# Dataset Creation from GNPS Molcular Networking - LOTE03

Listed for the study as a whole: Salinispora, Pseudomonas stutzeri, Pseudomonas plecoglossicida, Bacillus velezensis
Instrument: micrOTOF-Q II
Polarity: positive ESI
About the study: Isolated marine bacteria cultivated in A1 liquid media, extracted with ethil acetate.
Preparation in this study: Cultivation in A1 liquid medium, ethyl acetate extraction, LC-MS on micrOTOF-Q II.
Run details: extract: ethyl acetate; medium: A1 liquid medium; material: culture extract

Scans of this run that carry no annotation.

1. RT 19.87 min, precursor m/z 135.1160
Mass|Abundance (%)
91.0477|100
103.0493|21
114.0692|4
118.0623|10
120.0509|12

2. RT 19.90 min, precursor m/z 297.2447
Mass|Abundance (%)
91.0528|85
92.0502|52
95.0690|48
98.0598|44
104.0777|53
105.0632|74
108.0848|75
115.0462|53
121.0951|51
124.1235|42
135.1422|46
136.0809|45
269.1960|45
270.1875|52
279.2501|54
280.1621|100
280.3031|46
295.1335|65

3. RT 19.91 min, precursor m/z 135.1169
Mass|Abundance (%)
75.4612|5
91.0488|100
108.0923|23

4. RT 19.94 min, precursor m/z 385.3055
Mass|Abundance (%)
94.0598|6
105.0690|3
112.0747|100
113.0686|6
126.0859|4
129.1029|3
130.0830|8
172.0915|3
325.2840|5
326.2776|7
343.2887|9
344.2860|3
367.2890|31
368.1887|3
368.3036|9
369.3238|12
370.2289|3
385.3048|64

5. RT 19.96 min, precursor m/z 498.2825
Mass|Abundance (%)
95.0745|3
98.0547|3
116.0679|60
117.0671|4
271.0957|2
283.1818|2
285.0985|2
285.2431|100
286.2423|20
287.2273|3
288.0728|5
327.2755|5
361.1523|4
452.2690|4
461.2425|3
479.4032|3
480.2705|5
496.3283|2

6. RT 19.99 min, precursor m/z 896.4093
Mass|Abundance (%)
284.1403|39
285.2408|60
294.0504|41
321.2040|32
380.1991|33
407.2900|100
408.2974|38
423.1741|37
432.1680|64
441.2255|38
455.2945|32
519.2241|42
520.2888|33
524.2290|35
623.2494|40
691.3457|37
795.3834|35
880.3892|40

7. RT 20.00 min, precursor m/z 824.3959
Mass|Abundance (%)
327.1350|63
328.1468|52
345.1465|84
347.1705|61
359.1635|39
360.1653|47
404.3337|61
407.3010|49
431.1890|83
432.2126|47
445.2064|57
446.2346|40
514.2526|52
517.2318|100
532.2462|57
603.2417|47
618.2841|42
808.3427|57

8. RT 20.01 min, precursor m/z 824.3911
Mass|Abundance (%)
327.1453|28
345.1539|100
359.1737|47
377.1876|30
431.1865|85
432.1974|56
445.2068|85
446.1978|26
463.2225|39
517.2345|33
518.2410|44
531.2424|37
532.2438|33
604.2669|26
721.3182|37
722.3151|39
808.3785|60
824.3890|89

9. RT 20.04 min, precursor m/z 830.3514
Mass|Abundance (%)
281.0979|16
282.1023|5
295.1103|8
296.1178|16
299.1069|5
367.1364|9
368.1392|12
381.1495|11
382.1555|17
385.1516|10
385.3192|5
386.1557|9
387.1410|8
454.1562|4
467.1958|7
468.1776|9
554.2211|6
830.3449|100

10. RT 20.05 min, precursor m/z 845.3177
Mass|Abundance (%)
95.0710|5
277.0890|5
299.2463|16
299.3684|6
301.2688|6
344.2761|7
353.2227|5
370.2730|5
397.2444|5
401.2164|6
408.0772|5
454.2953|9
474.2892|6
487.1403|6
606.4899|5
656.2372|6
830.3842|6
845.3141|100

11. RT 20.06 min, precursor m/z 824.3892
Mass|Abundance (%)
341.1567|32
345.1556|98
346.1562|38
359.1706|56
377.1813|35
431.1911|78
432.1887|55
445.2043|71
446.2084|41
517.2249|38
531.2423|47
532.2422|36
617.2781|38
618.2817|35
721.3209|38
722.3347|33
808.3674|37
824.3947|100

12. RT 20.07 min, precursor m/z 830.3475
Mass|Abundance (%)
281.1040|16
282.1064|13
283.1042|7
295.1157|13
296.1216|8
299.1071|11
300.1175|6
367.1308|17
368.1426|11
369.1477|7
381.1480|12
382.1551|11
386.1593|5
453.1554|5
467.1859|8
468.1960|6
469.1900|8
830.3481|100

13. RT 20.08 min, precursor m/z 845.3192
Mass|Abundance (%)
271.0656|4
299.2558|12
368.2313|3
372.1204|3
388.1771|4
401.2282|3
407.1324|4
432.2981|3
455.2977|5
476.2081|4
556.1872|4
564.3329|4
571.2175|6
575.4832|4
657.2586|4
692.3634|4
831.4576|3
845.3174|100

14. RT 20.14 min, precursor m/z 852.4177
Mass|Abundance (%)
107.0818|18
118.0873|17
303.1808|15
332.1979|15
346.1596|20
366.1936|16
386.2991|24
395.1198|18
440.2917|22
449.1923|43
510.1686|15
541.1810|16
585.4752|20
618.2961|20
651.3123|19
835.3654|16
848.8762|19
852.4268|100

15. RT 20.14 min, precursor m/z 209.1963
Mass|Abundance (%)
93.0617|12
95.0778|14
97.0962|10
97.9688|6
105.0660|31
107.0853|41
108.0546|14
109.0914|24
111.0658|13
114.0940|9
115.0505|100
115.1421|6
115.9631|4
139.0585|12
139.8701|5
140.0519|16
142.0537|11
151.1586|8

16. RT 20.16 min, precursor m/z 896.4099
Mass|Abundance (%)
281.1013|51
327.1444|55
345.1469|88
346.1602|65
367.1438|70
431.1914|100
432.1981|77
433.1902|41
453.1718|45
517.2297|55
518.2247|95
519.2297|62
536.2381|49
604.2700|60
605.2674|45
691.3091|36
795.3600|49
881.3926|64

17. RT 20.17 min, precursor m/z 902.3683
Mass|Abundance (%)
281.0960|100
282.1008|36
283.1011|75
367.1383|78
368.1361|73
369.1419|46
370.1398|30
387.1341|27
453.1632|47
454.1853|79
455.1811|38
456.1787|37
472.1673|48
541.2054|51
542.2096|24
559.2280|25
628.2709|26
645.2640|24

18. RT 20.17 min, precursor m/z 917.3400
Mass|Abundance (%)
299.2661|55
315.0801|83
402.1089|56
403.1022|52
440.2838|94
481.2600|50
557.1962|100
573.1895|78
575.2058|60
641.1980|50
642.2080|54
643.2495|58
660.2809|72
661.2101|73
747.2503|60
833.2844|52
914.3607|53
917.3479|68

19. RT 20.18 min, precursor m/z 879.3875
Mass|Abundance (%)
300.2624|23
327.1462|56
345.1543|100
346.1545|69
347.1515|22
364.1633|19
431.1847|66
432.1939|75
433.1953|24
440.2841|32
441.2869|32
442.2833|22
517.2278|28
518.2256|44
519.2300|30
536.2267|19
604.2709|22
690.2973|28

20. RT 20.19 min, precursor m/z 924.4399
Mass|Abundance (%)
288.1322|16
299.2606|16
340.1908|17
346.1541|16
370.0975|21
411.2125|17
418.1163|16
422.2517|16
433.1908|19
440.2748|100
441.3014|23
449.1674|17
462.2674|16
487.2894|17
492.2708|18
498.0970|35
603.2173|16
921.1111|16

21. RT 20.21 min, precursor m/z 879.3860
Mass|Abundance (%)
299.2567|32
327.1410|83
328.1410|28
345.1528|100
346.1523|72
347.1554|27
413.1764|23
431.1901|78
432.1949|57
433.1971|40
440.2779|95
441.2812|78
450.1990|28
517.2236|58
518.2274|68
519.2318|36
603.2593|37
604.2830|38

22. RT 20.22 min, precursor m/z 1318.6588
Mass|Abundance (%)
268.2608|4
299.0935|1
299.2576|100
300.2590|19
301.2667|3
345.1474|1
379.2244|16
379.3588|1
380.2289|3
422.2670|44
423.2634|13
440.2772|96
441.1090|1
441.2820|21
442.2883|4
879.5431|3
1318.6621|32

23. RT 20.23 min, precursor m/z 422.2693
Mass|Abundance (%)
106.0751|10
107.0981|17
115.0705|12
119.0810|15
135.1169|14
187.1419|10
269.0851|15
271.2467|17
299.0518|9
303.1905|14
305.2358|14
307.2196|18
332.2032|9
371.0956|11
386.2321|9
387.2426|10
404.1842|13
422.2704|100

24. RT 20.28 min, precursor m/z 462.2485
Mass|Abundance (%)
95.0827|17
105.0737|25
259.1811|56
271.2216|34
308.1667|17
327.1692|12
331.1677|18
397.0558|12
407.1962|13
419.2216|100
420.1935|21
429.3019|12
443.1896|21
444.3668|13
446.1816|18
447.1418|23
460.3135|70
462.2507|50

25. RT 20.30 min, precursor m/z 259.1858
Mass|Abundance (%)
92.0394|12
104.0454|13
105.0537|5
116.0462|9
118.0521|12
119.0350|24
120.0424|100
121.0461|9
130.0592|11
131.0611|14
132.0676|20
133.0604|5
137.0443|10
144.0434|6
160.0638|32
161.0712|6
173.0732|26
174.0780|5

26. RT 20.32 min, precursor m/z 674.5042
Mass|Abundance (%)
117.0844|11
259.1890|6
291.2139|22
292.2195|4
309.2222|4
349.2563|17
350.2671|7
367.2533|5
407.3091|10
425.3151|5
465.3490|10
501.3372|10
502.3488|5
656.4417|4
657.4761|41
658.4956|16
659.4753|5
674.5038|100

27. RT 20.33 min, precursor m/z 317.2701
Mass|Abundance (%)
105.0611|38
108.0523|32
109.0815|50
111.0813|30
113.0540|28
271.1859|41
273.2137|58
274.2105|30
275.1880|34
280.3208|30
281.2693|35
282.2646|30
283.2173|35
284.2487|32
298.3109|33
299.2396|100
300.1610|44
303.1250|32

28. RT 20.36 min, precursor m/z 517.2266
Mass|Abundance (%)
105.0559|29
109.0634|21
172.0776|26
259.1844|100
280.1587|21
302.1720|22
345.1568|36
357.2731|64
480.3162|27
481.2466|24
499.2806|35
499.3689|30
500.2672|21
503.2588|26
514.2280|21
514.4021|23
515.4250|22
517.2343|38

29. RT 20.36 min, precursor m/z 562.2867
Mass|Abundance (%)
109.0947|6
110.1009|3
121.0549|4
259.1813|17
290.2085|3
305.2129|3
306.2126|3
308.1340|3
346.1715|4
358.2821|3
425.1309|3
526.2872|3
545.3215|6
546.3538|5
547.3344|4
559.2709|3
560.3804|7
562.2894|100

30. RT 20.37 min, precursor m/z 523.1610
Mass|Abundance (%)
110.0568|6
130.1255|7
136.0336|9
249.0594|8
289.1068|10
295.0752|15
326.1241|6
331.1524|5
343.1411|6
357.2866|9
358.1187|33
359.1232|7
368.1217|7
386.1145|100
387.1172|33
388.1127|6
503.3793|6
504.3087|5

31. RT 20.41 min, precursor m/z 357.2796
Mass|Abundance (%)
95.0794|6
96.0785|3
105.0653|15
107.0833|13
109.0999|4
119.0829|6
121.0976|5
133.1020|3
135.1140|3
261.1889|3
275.2005|5
278.2820|33
279.2741|10
320.2951|8
321.2640|7
338.3021|33
339.2899|11
357.2791|100

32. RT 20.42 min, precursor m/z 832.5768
Mass|Abundance (%)
299.2577|27
300.2576|15
301.2623|3
337.2519|3
369.2787|23
370.2814|12
387.2879|14
388.2945|12
389.2931|3
405.2928|7
406.3037|4
422.2646|8
423.2824|7
440.2883|100
441.2937|59
442.2891|14
443.2801|3
816.6013|3

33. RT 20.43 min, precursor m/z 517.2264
Mass|Abundance (%)
108.0365|26
118.0838|9
155.0685|10
286.1488|7
289.2272|37
298.1142|8
332.1518|8
345.1261|8
349.2460|10
353.1399|8
357.2886|22
358.1446|7
484.5911|7
498.1817|9
499.1827|12
500.2542|8
514.3612|9
515.2712|100

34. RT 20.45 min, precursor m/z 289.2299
Mass|Abundance (%)
67.0229|49
91.0469|59
95.0705|57
99.0230|47
106.0674|63
109.0974|69
117.0662|79
119.0876|60
121.0364|100
132.0536|50
244.7554|46
254.1696|54
261.2300|50
271.2112|49
272.1143|87
273.1246|63
287.0861|66
287.1663|50

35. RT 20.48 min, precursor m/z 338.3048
Mass|Abundance (%)
91.0448|6
93.0626|7
96.0742|7
105.0591|5
107.0797|7
131.0271|4
265.1483|5
278.0948|5
278.2850|100
279.2752|37
280.2740|6
296.3013|12
320.1874|5
320.3054|14
321.2680|11
322.2614|5
336.2608|5
338.3037|30

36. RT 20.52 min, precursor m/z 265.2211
Mass|Abundance (%)
91.0470|42
93.0640|31
94.0685|6
95.0802|100
96.0810|11
97.0938|7
105.0664|45
106.0637|8
107.0815|70
109.0966|57
119.0855|7
121.0976|27
131.0833|11
135.1140|12
140.0473|14
141.0536|9
263.0838|20
265.2237|8

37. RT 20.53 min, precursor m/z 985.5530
Mass|Abundance (%)
120.0764|6
267.1498|6
268.1497|3
295.1434|10
296.1470|4
321.1984|2
346.2055|9
347.2213|5
349.1996|2
394.2140|9
395.2128|4
465.2849|12
466.2850|8
493.2790|100
493.9915|2
494.2850|67
495.2811|15
496.2916|3

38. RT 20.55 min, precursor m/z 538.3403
Mass|Abundance (%)
120.0768|100
285.2463|28
295.1443|50
299.2567|60
301.1712|29
313.2737|19
329.2095|20
346.1077|19
346.2227|84
394.2154|68
395.2426|26
465.2792|32
482.3058|19
493.2920|31
494.2762|42
523.3249|19
535.3383|31
536.3177|43

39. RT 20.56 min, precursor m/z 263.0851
Mass|Abundance (%)
91.0501|23
93.0639|7
95.0799|52
97.0930|7
105.0671|19
107.0793|37
109.0924|24
113.0349|8
114.0277|7
115.0432|6
119.0900|8
121.0994|11
123.1128|8
125.0913|6
140.0478|94
141.0458|9
167.0598|8
263.0859|100

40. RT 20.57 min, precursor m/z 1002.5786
Mass|Abundance (%)
120.0780|5
267.1476|4
295.1463|12
296.1453|3
301.1926|3
346.2109|11
347.2119|4
349.1949|2
394.2106|10
395.2163|4
465.2829|5
466.2894|2
493.2811|100
494.2830|43
495.2873|9
510.3103|7
511.3075|4
515.2633|11

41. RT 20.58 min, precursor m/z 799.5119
Mass|Abundance (%)
287.0801|3
289.2278|100
290.2311|34
291.2289|4
301.0780|2
307.2372|36
308.2352|9
358.1360|3
369.3201|2
394.2314|3
408.3128|2
494.2632|3
515.2611|4
552.2508|2
574.3232|2
607.5920|2
647.5763|3
784.4324|2

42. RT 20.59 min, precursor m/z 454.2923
Mass|Abundance (%)
105.0637|6
131.0749|3
271.1560|5
290.0499|3
299.2586|100
300.2574|15
301.2637|4
311.2495|4
317.0455|3
375.2602|3
381.2978|4
383.3143|6
404.2611|4
415.2969|4
435.2728|3
436.3746|4
438.2460|4
438.3625|3

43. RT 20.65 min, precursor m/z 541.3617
Mass|Abundance (%)
109.0958|2
120.0454|4
132.0450|6
321.2532|5
339.2675|8
340.2852|3
356.2945|100
357.2940|27
358.3020|4
368.2934|5
374.3070|19
375.3130|6
386.3071|4
392.3163|16
393.3246|4
504.3453|5
505.3329|3
523.3454|4

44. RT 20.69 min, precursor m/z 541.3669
Mass|Abundance (%)
93.0618|4
105.0706|6
119.0841|3
120.0800|21
132.0419|7
321.2612|7
339.2680|21
340.2763|7
356.2955|84
357.2968|19
374.3058|20
375.3137|6
392.3189|14
504.3481|100
505.3489|44
506.3427|10
522.3494|5
523.3474|11

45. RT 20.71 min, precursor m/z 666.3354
Mass|Abundance (%)
275.2121|12
283.2476|10
305.1512|19
327.1235|17
345.1516|100
346.1710|19
349.2384|13
355.2631|11
369.3678|22
373.1821|19
391.1912|28
431.1953|21
477.2302|25
517.2363|27
563.2651|17
649.3094|17
651.3390|12
666.3439|15

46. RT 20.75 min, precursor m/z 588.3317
Mass|Abundance (%)
100.0686|23
105.0603|8
107.0469|66
112.0905|8
275.2008|21
285.2358|72
286.2447|13
312.2506|11
378.1389|9
504.3438|21
505.3309|12
523.3486|19
551.4857|8
570.3282|16
571.3156|22
572.2644|9
586.2065|9
588.3323|100

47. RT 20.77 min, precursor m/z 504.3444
Mass|Abundance (%)
112.1072|16
120.0538|20
121.0982|19
168.0911|16
266.1420|20
298.2676|18
326.1216|17
331.0777|16
331.2425|17
342.2652|15
356.2906|30
387.1972|17
421.3671|16
459.3150|100
460.3397|23
471.2717|35
485.3185|16
502.2433|31

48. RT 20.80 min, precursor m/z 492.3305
Mass|Abundance (%)
95.0776|2
105.0667|5
107.0798|4
109.1000|2
119.0856|2
120.0777|3
278.1679|2
289.1088|2
295.1493|2
304.1980|2
318.2016|2
321.2554|6
339.2652|14
340.2712|3
414.2999|100
415.2991|28
416.3041|3
474.3110|3

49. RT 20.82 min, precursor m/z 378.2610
Mass|Abundance (%)
95.0804|1
106.0617|2
120.0421|2
130.0626|2
266.1951|2
284.2038|12
285.1902|2
302.2095|100
303.2121|18
304.2170|2
360.2433|3

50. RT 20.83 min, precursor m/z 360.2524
Mass|Abundance (%)
103.0425|26
105.0320|100
106.0415|32
120.0537|32
122.0859|19
133.0743|22
251.3160|19
265.2230|19
289.1607|21
302.2089|71
303.2045|19
324.1928|80
325.2104|31
340.2340|25
342.2524|52
343.2651|57
344.1625|20
358.3138|50

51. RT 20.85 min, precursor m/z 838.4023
Mass|Abundance (%)
328.1444|56
341.1597|54
345.1564|94
346.1532|51
355.1611|50
363.1765|57
432.1971|70
445.2061|100
460.2355|52
464.2251|48
517.2453|54
518.2303|52
531.2397|60
631.2988|67
661.3642|46
736.3485|54
822.4272|61
838.3910|100

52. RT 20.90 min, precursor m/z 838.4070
Mass|Abundance (%)
327.1494|37
341.1629|38
345.1543|36
359.1650|88
360.1745|27
373.1957|39
377.1837|41
427.1884|31
431.1906|32
445.2045|100
446.2064|57
459.2565|33
460.2279|40
531.2604|33
532.2395|36
545.2497|64
822.3693|46
838.4072|79

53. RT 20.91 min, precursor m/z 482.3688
Mass|Abundance (%)
105.0675|30
109.0274|24
117.0816|33
120.0435|23
133.0786|20
285.2406|44
286.2712|29
295.2424|33
306.0486|23
327.2572|100
368.1009|20
427.1521|21
434.3165|21
462.3108|21
463.3006|25
465.3494|65
466.1598|27
480.3558|32

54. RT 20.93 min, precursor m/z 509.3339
Mass|Abundance (%)
120.0654|8
273.0974|11
339.2710|9
346.2134|21
356.2902|12
371.2642|11
372.2807|8
373.2163|8
394.2210|11
414.3008|100
415.2969|19
465.2902|9
474.3221|10
491.3301|19
492.3264|11
493.3065|8
507.2936|9
509.3350|100

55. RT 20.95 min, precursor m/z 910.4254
Mass|Abundance (%)
281.0942|83
345.1557|60
346.1532|60
367.1215|80
381.1512|100
385.1512|70
431.1857|65
432.1932|90
446.2009|52
467.1830|85
517.2130|69
518.2512|73
531.2458|52
551.2616|53
553.2178|73
618.2855|52
809.3578|77
895.3994|70

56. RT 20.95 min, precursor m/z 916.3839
Mass|Abundance (%)
97.0367|36
281.0926|100
282.1140|51
368.1337|64
382.1745|48
384.1427|34
454.1649|33
455.2033|54
471.7493|32
472.1964|38
554.3621|32
555.2309|58
556.2071|55
641.2637|82
642.3132|34
651.8008|42
652.2533|32
680.3265|33

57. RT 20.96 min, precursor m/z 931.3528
Mass|Abundance (%)
101.0501|60
268.2563|60
273.0826|82
338.0481|67
343.0441|71
347.1776|71
353.2187|62
398.1298|64
428.3811|68
461.3993|64
505.0760|58
524.1236|65
548.4169|64
569.1904|100
575.1755|88
656.2299|76
657.1898|67
660.2603|85

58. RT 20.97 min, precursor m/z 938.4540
Mass|Abundance (%)
267.1296|79
278.0348|97
329.1979|76
341.1639|62
374.1965|72
393.2142|66
430.2954|67
457.0543|86
462.2941|67
464.2025|100
526.9937|79
566.0731|64
585.2819|67
593.2888|97
671.2571|97
759.1313|66
826.4781|79
925.3755|83

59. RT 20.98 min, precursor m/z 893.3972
Mass|Abundance (%)
101.0573|87
294.2659|52
309.1596|62
317.1704|55
333.2483|58
346.1713|56
425.2568|52
428.1925|61
431.2024|81
445.2065|52
446.2046|65
463.1830|100
517.2320|86
518.2435|84
526.2951|54
536.2382|72
603.2637|54
641.5603|61

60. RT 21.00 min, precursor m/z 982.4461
Mass|Abundance (%)
155.0696|27
281.0995|17
327.1423|21
345.1545|49
367.1385|24
431.1867|40
432.1917|23
449.2033|17
453.1718|31
517.2227|41
518.2346|41
603.2657|30
604.2604|30
689.3062|18
690.2894|19
880.3885|17
966.4332|26
982.4454|100

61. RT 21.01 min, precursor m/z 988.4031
Mass|Abundance (%)
281.0985|18
282.1019|10
367.1360|21
368.1429|15
385.1446|9
453.1759|20
454.1774|24
471.1798|7
472.1856|7
539.2076|15
540.2115|17
541.2156|8
558.2219|7
625.2486|8
626.2538|13
712.2861|9
713.2811|7
988.4059|100

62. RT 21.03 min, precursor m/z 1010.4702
Mass|Abundance (%)
155.0708|2
303.0738|2
304.0928|1
321.0833|1
327.1343|2
345.1491|3
389.1148|3
390.1156|2
407.1093|2
431.1839|1
432.2099|1
449.1872|1
493.1722|1
494.1468|1
499.1999|1
517.2243|2
561.2067|2
1010.4786|100

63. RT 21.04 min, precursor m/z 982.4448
Mass|Abundance (%)
155.0711|93
156.0744|17
327.1439|11
345.1546|23
431.1910|28
432.1947|14
517.2276|31
518.2308|21
535.2368|12
536.2416|10
603.2634|22
604.2683|17
689.3010|13
690.3004|13
880.3889|11
965.4174|11
966.4224|20
982.4477|100

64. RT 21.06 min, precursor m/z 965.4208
Mass|Abundance (%)
327.1432|47
345.1533|92
346.1583|53
413.1814|38
431.1874|87
432.1991|68
449.2016|34
450.2053|24
500.2230|22
517.2288|100
518.2311|71
535.2380|32
536.2413|24
603.2687|55
604.2644|62
605.2632|21
689.3053|19
690.3000|30

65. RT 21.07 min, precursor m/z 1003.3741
Mass|Abundance (%)
315.0729|3
383.1069|3
401.1137|2
469.1435|6
487.1523|4
555.1769|9
556.1810|4
573.1913|4
641.2164|7
642.2195|3
659.2309|5
660.2314|2
727.2581|4
728.2551|3
745.2729|4
813.2839|3
814.3076|2
1003.3776|100

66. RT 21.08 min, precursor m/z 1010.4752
Mass|Abundance (%)
155.0693|2
277.1357|1
303.0811|3
327.1420|1
345.1545|3
389.1159|2
390.1128|2
407.1304|1
431.1935|2
475.1740|1
476.1738|2
493.1634|1
494.1453|1
517.2469|2
561.1890|2
603.2727|2
604.2648|1
1010.4791|100

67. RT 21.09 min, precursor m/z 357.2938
Mass|Abundance (%)
95.0737|12
96.0993|13
105.0312|17
262.2035|14
278.2832|32
279.2681|18
296.2914|32
303.2228|15
311.0117|12
320.2178|14
321.2477|12
322.2530|15
338.2894|40
339.3021|18
340.2594|100
341.2596|25
355.1951|22
355.3173|20

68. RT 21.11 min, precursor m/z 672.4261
Mass|Abundance (%)
97.0244|4
109.0888|3
115.0675|5
117.0893|3
291.1982|3
313.2710|69
314.2751|19
315.2702|3
329.1588|3
331.2843|100
332.2817|30
333.2697|6
369.3422|2
370.3484|3
413.3276|2
637.4432|5
654.1790|2
657.4712|3

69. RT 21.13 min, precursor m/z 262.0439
Mass|Abundance (%)
67.9923|49
104.0244|37
106.0633|50
108.0420|46
111.9993|54
118.0601|50
122.1308|16
130.0569|25
142.0696|100
143.9969|40
160.0744|26
190.1644|11
203.9791|35
246.9995|48
248.0220|47
260.1747|33

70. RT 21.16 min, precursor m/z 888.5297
Mass|Abundance (%)
99.0742|13
100.0819|12
274.0997|13
291.1850|11
309.1132|92
310.1115|48
311.1136|22
312.1240|12
365.3072|29
366.3303|38
381.4210|12
383.3303|100
384.3345|91
385.3353|44
454.3740|29
456.3701|10
471.1670|18
873.6943|13

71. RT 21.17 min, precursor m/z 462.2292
Mass|Abundance (%)
93.0684|38
107.0907|48
118.0816|39
169.0870|41
285.0804|39
322.1729|47
323.1071|46
324.1834|45
325.1577|46
345.1631|52
359.1589|42
416.3025|50
417.2461|39
444.2495|41
445.1946|93
446.2209|56
446.3389|88
460.3219|100

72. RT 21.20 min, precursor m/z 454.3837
Mass|Abundance (%)
91.0517|3
95.0768|4
105.0711|5
109.0908|3
119.0835|4
281.2462|2
283.2418|3
299.2584|6
309.2593|3
357.2915|2
365.3184|100
366.3199|26
367.3284|3
383.3288|79
384.3359|22
401.3393|15
402.3401|4
452.3192|3

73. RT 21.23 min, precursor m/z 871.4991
Mass|Abundance (%)
101.0511|18
260.0802|18
269.2207|17
295.1439|20
316.2400|20
365.3427|24
367.2808|17
383.3335|30
389.2572|17
407.8528|18
423.2187|17
437.2785|24
439.3994|100
440.3827|26
454.3054|21
536.2634|18
589.5543|25
757.3388|17

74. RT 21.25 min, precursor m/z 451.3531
Mass|Abundance (%)
91.0521|2
93.0627|3
105.0639|6
107.0824|8
121.0952|3
313.2768|27
321.2599|5
339.2742|14
340.2751|4
356.2943|100
357.2950|24
358.2905|4
365.3200|19
374.3088|4
383.3241|20
401.3398|2
416.2974|5
449.3059|10
